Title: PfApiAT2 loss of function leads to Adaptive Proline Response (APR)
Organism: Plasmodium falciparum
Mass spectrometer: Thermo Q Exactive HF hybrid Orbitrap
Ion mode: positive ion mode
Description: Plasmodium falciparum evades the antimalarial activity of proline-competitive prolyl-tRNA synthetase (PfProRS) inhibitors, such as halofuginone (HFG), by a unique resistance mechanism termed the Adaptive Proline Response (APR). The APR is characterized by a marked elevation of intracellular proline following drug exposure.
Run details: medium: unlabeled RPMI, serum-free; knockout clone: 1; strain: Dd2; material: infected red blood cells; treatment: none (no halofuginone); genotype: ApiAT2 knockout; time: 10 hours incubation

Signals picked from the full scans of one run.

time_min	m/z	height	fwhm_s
8.08	469.195	1.1e6	3
8.08	371.158	1.0e6	3
8.08	263.092	6.7e5	5
8.08	207.097	5.8e5	4
8.08	468.344	4.6e5	4
8.08	761.264	4.4e5	3
8.08	242.113	4.3e5	3
8.08	76.039	1.0e6	3
8.08	130.050	4.1e5	1
8.09	84.081	2.4e6	1
8.09	102.128	1.3e6	3
8.09	87.055	7.4e5	5
8.09	261.102	4.5e5	2
8.09	160.022	4.3e5	5
8.09	521.168	3.1e6	3
8.09	116.034	8.7e5	9
8.09	483.211	7.3e5	2
8.09	130.080	6.8e5	5
8.09	277.077	6.0e5	2
8.09	781.246	5.1e5	3
8.09	797.220	4.1e5	6
8.09	300.149	3.9e5	2
8.09	277.074	3.9e5	2
8.10	272.160	4.1e5	3
8.11	155.042	1.7e6	4
8.11	102.128	1.7e6	2
8.11	543.150	1.3e6	2
8.11	559.123	1.3e6	2
8.11	134.117	1.0e6	3
8.11	575.097	6.6e5	2
8.11	561.120	3.0e5	1
8.11	343.160	5.5e5	4
8.12	315.017	2.8e6	2
8.12	90.977	7.0e5	4
8.12	232.129	5.0e5	3
8.12	450.104	4.4e5	2
8.12	158.922	3.1e5	4
8.12	177.024	8.5e5	3
8.12	434.130	8.2e5	2
8.12	281.146	2.8e5	2
8.12	476.171	2.7e5	1
8.13	190.024	2.7e6	2
8.13	169.058	1.8e6	1
8.13	168.042	1.3e6	2
8.13	171.016	7.9e5	2
8.13	303.128	5.9e5	2
8.13	192.998	4.9e5	3
8.13	341.084	3.3e5	2
8.13	454.189	2.9e5	2
8.13	432.207	2.8e5	2
8.13	102.128	1.7e6	1
8.13	325.110	6.7e5	2
8.13	205.998	3.9e5	2
8.13	426.121	2.5e5	2
8.13	153.071	3.9e5	2
8.13	254.082	3.9e5	3
8.13	356.362	3.8e5	4
8.13	233.101	2.5e5	3
8.14	124.087	9.1e5	3
8.14	275.061	9.0e5	4
8.14	134.045	2.2e6	4
8.14	232.154	4.2e5	3
8.15	253.079	3.0e6	4
8.15	269.053	8.8e5	4
8.15	291.035	4.8e5	3
8.15	246.144	3.5e5	3
8.16	302.134	1.1e6	4
8.16	284.100	3.8e5	2
8.16	102.128	2.2e6	2
8.16	226.951	5.0e5	1
8.16	158.964	2.5e5	1
8.17	151.047	1.6e6	2
8.17	289.076	1.1e6	4
8.17	160.034	9.7e5	1
8.17	230.113	7.2e5	3
8.17	144.982	7.0e5	8
8.17	305.050	5.7e5	4
8.17	246.110	4.1e5	3
8.17	483.211	3.2e5	2
8.17	186.213	2.8e5	6
8.17	131.089	2.6e6	1
8.17	134.045	2.0e6	5
8.17	268.069	1.8e6	4
8.17	252.095	7.2e5	4
8.17	146.165	6.2e5	4
8.18	84.044	1.1e6	2
8.18	335.111	2.6e5	3
8.18	101.071	6.6e5	4
8.18	167.021	6.1e5	5
8.18	200.128	3.2e5	3
8.18	214.100	3.1e5	13
8.19	151.047	1.8e6	2
8.19	316.149	1.8e6	3
8.19	152.031	1.3e6	4
8.19	88.039	6.3e5	13
8.19	338.131	3.1e5	3
8.19	186.230	2.7e5	5
8.19	186.214	2.7e5	2
8.20	191.040	2.1e6	8
8.20	116.066	1.4e6	2
